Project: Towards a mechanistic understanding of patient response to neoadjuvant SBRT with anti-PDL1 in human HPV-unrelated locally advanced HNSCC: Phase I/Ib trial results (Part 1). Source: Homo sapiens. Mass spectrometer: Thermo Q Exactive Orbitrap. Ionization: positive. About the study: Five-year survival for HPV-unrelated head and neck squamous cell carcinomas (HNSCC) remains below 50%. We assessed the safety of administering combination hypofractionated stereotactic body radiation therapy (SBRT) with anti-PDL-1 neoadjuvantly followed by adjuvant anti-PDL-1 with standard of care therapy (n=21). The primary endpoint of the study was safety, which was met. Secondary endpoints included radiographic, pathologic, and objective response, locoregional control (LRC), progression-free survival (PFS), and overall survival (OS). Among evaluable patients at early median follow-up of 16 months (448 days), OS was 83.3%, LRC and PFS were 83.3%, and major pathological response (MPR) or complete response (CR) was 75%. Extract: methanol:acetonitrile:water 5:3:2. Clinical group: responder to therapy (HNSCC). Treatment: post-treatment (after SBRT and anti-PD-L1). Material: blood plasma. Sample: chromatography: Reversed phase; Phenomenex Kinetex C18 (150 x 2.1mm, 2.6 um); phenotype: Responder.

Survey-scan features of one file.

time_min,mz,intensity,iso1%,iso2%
0.56,136.001,1.2e5,-,-
0.56,174.025,1.2e5,-,-
0.56,152.535,1.2e5,-,-
0.56,118.548,1.1e5,-,-
0.56,225.503,1.1e5,-,-
0.56,278.987,1.1e5,-,-
0.56,231.971,8.0e4,-,-
0.56,165.067,3.8e5,-,-
0.56,156.014,3.1e5,-,-
0.56,84.038,2.6e5,-,-
0.56,225.986,1.6e5,-,-
0.56,89.546,1.5e5,-,-
0.56,73.029,1.4e5,-,-
0.56,104.532,1.4e5,-,-
0.56,92.041,1.2e5,-,-
0.56,88.529,7.2e4,-,-
0.57,157.005,2.8e5,-,-
0.57,101.053,2.5e5,-,-
0.57,169.009,2.5e5,-,-
0.57,80.035,2.2e5,-,-
0.57,101.528,2.0e5,-,-
0.57,291.976,2.0e5,-,-
0.57,310.953,1.7e5,-,-
0.57,81.018,1.4e5,-,-
0.57,70.512,1.3e5,-,-
0.57,107.001,1.3e5,-,-
0.57,126.983,1.3e5,-,-
0.57,103.548,1.3e5,-,-
0.57,236.958,1.0e5,-,-
0.57,410.950,8.8e4,-,-
0.58,133.097,3.7e5,-,-
0.58,88.525,2.2e5,-,-
0.58,346.908,1.8e5,-,-
0.58,196.973,1.4e5,-,-
0.58,155.505,1.2e5,-,-
0.58,332.948,3.6e5,-,-
0.58,264.960,3.6e5,-,-
0.58,109.042,3.1e5,-,-
0.58,318.937,3.0e5,-,-
0.58,396.885,2.8e5,-,-
0.58,97.534,2.4e5,-,-
0.58,386.924,2.2e5,-,-
0.58,344.875,2.2e5,-,-
0.58,67.511,2.2e5,-,-
0.58,82.519,2.2e5,-,-
0.58,362.885,2.1e5,-,-
0.58,180.044,1.9e5,-,-
0.58,278.893,1.7e5,-,-
0.58,259.937,1.7e5,-,-
0.58,231.065,1.5e5,-,-
0.58,115.087,1.5e5,-,-
0.58,238.000,1.5e5,-,-
0.58,96.535,1.4e5,-,-
0.58,90.020,1.1e5,-,-
0.58,487.109,1.1e5,-,-
0.59,742.838,3.1e5,-,-
0.59,111.537,2.9e5,-,-
0.59,894.789,2.8e5,-,-
0.59,130.492,2.8e5,-,-
0.59,292.914,2.5e5,-,-
0.59,146.165,2.5e5,-,-
0.59,261.961,2.5e5,-,-
0.59,810.825,2.3e5,-,-
0.59,124.544,2.1e5,-,-
0.59,337.074,2.1e5,-,-
0.59,177.996,2.0e5,-,-
0.59,736.821,2.0e5,-,-
0.59,106.029,1.9e5,-,-
0.59,300.915,1.8e5,-,-
0.59,719.839,1.8e5,-,-
0.59,103.532,1.4e5,-,-
0.59,157.083,9.1e4,-,-
0.59,730.838,3.6e5,-,-
0.59,662.851,2.7e5,-,-
0.59,113.036,2.0e5,-,-
0.59,118.984,1.9e5,-,-
0.59,440.870,1.8e5,-,-
0.59,139.497,1.8e5,-,-
0.59,372.883,1.7e5,-,-
0.59,268.961,1.4e5,-,-
0.59,508.857,1.3e5,-,-
0.59,154.907,1.2e5,-,-
0.59,576.845,1.1e5,-,-
0.59,855.813,1.1e5,-,-
0.60,937.809,3.6e5,-,-
0.60,816.842,3.3e5,-,-
0.60,798.825,2.7e5,-,-
0.60,309.130,2.6e5,-,-
0.60,759.852,2.5e5,-,-
0.60,691.865,2.2e5,-,-
0.60,884.829,2.1e5,-,-
0.60,768.343,2.1e5,-,-
0.60,741.834,2.0e5,-,-
0.60,904.316,1.8e5,-,-
0.60,836.329,1.7e5,-,-
0.60,861.833,1.7e5,-,-
0.60,827.839,1.6e5,-,-
0.60,597.873,1.5e5,-,-
0.60,666.362,1.5e5,-,-
0.60,775.827,1.5e5,-,-
0.60,809.820,1.4e5,-,-
0.60,707.840,1.4e5,-,-
0.60,151.005,1.3e5,-,-
0.60,843.815,1.3e5,-,-
0.60,463.025,1.2e5,-,-
0.60,632.368,1.1e5,-,-
0.60,673.847,1.1e5,-,-
0.60,895.828,1.1e5,-,-
0.60,707.167,8.8e4,-,-
0.60,101.004,1.1e5,-,-
0.60,972.304,1.1e5,-,-
0.61,259.064,1.6e5,-,-
0.61,176.116,1.1e5,-,-
0.61,599.000,1.1e5,-,-
0.61,313.035,9.5e4,-,-
0.61,181.083,9.4e4,-,-
0.61,263.056,9.3e4,-,-
0.61,941.319,3.7e5,-,-
0.61,327.051,3.3e5,-,-
0.61,301.141,3.1e5,-,-
0.61,185.042,3.1e5,-,-
0.61,745.344,3.0e5,-,-
0.61,633.149,2.9e5,56,41
0.61,635.376,2.7e5,-,-
0.61,177.061,2.7e5,-,-
0.61,474.939,2.5e5,-,-
0.61,155.079,2.4e5,-,-
0.61,575.104,2.0e5,46,-
0.61,132.987,2.0e5,-,-
0.61,336.015,2.0e5,-,-
0.61,406.952,2.0e5,-,-
0.61,355.057,1.9e5,-,-
0.61,711.351,1.9e5,-,-
0.61,542.927,1.8e5,-,-
0.61,258.899,1.8e5,-,-
0.61,448.885,1.7e5,-,-
0.61,82.027,1.7e5,-,-
0.61,183.110,1.7e5,-,-
0.61,287.070,1.7e5,-,-
0.61,779.337,1.6e5,-,-
0.61,170.092,1.6e5,-,-
0.61,338.965,1.6e5,-,-
0.61,380.897,1.5e5,-,-
0.61,108.949,1.4e5,-,-
0.61,601.383,1.4e5,-,-
0.61,678.901,1.3e5,-,-
0.61,205.092,1.3e5,-,-
0.61,501.086,1.3e5,-,-
0.61,176.936,8.9e4,-,-
0.62,901.809,3.3e5,-,-
0.62,199.990,2.0e5,-,-
0.62,122.925,1.9e5,-,-
0.62,969.797,1.9e5,-,-
0.62,189.134,1.6e5,-,-
0.62,188.175,1.3e5,-,-
0.62,830.806,3.8e5,-,-
0.62,280.092,2.7e5,-,-
0.62,496.984,2.7e5,-,-
0.62,285.988,2.6e5,-,-
0.62,305.960,2.5e5,-,-
0.62,84.912,1.2e5,-,-
0.63,240.967,3.6e5,-,-
0.63,286.907,3.3e5,-,-
0.63,308.954,3.1e5,-,-
0.63,207.014,2.6e5,-,-
0.63,241.008,2.6e5,-,-
0.63,293.021,2.5e5,-,-
0.63,150.932,2.2e5,-,-
0.63,237.973,1.8e5,-,-
0.63,177.024,3.7e5,-,-
0.63,116.993,3.7e5,-,-
0.63,220.067,3.6e5,-,-
0.63,274.881,3.5e5,-,-
0.63,344.865,3.5e5,-,-
0.63,200.068,3.5e5,-,-
0.63,316.986,3.3e5,-,-
0.63,151.039,3.3e5,-,-
0.63,152.022,3.1e5,-,-
0.63,276.878,2.3e5,-,-
0.63,384.973,2.3e5,-,-
0.63,173.029,2.2e5,-,-
0.63,205.068,1.9e5,-,-
0.64,94.066,3.5e5,-,-
0.64,264.852,3.1e5,-,-
0.64,155.043,3.1e5,-,-
0.64,170.042,2.9e5,-,-
0.64,133.061,2.7e5,-,-
0.64,330.995,2.7e5,-,-
0.64,441.074,2.5e5,-,-
0.64,501.029,2.2e5,-,-
0.64,250.996,2.1e5,-,-
0.64,276.119,2.1e5,-,-
0.64,314.779,2.0e5,-,-
0.64,322.963,1.7e5,-,-
0.64,227.944,1.5e5,-,-
0.64,298.101,1.3e5,-,-
0.64,249.045,1.2e5,-,-
0.64,88.040,1.1e5,-,-
0.64,306.976,1.0e5,-,-
0.65,80.050,3.6e5,-,-
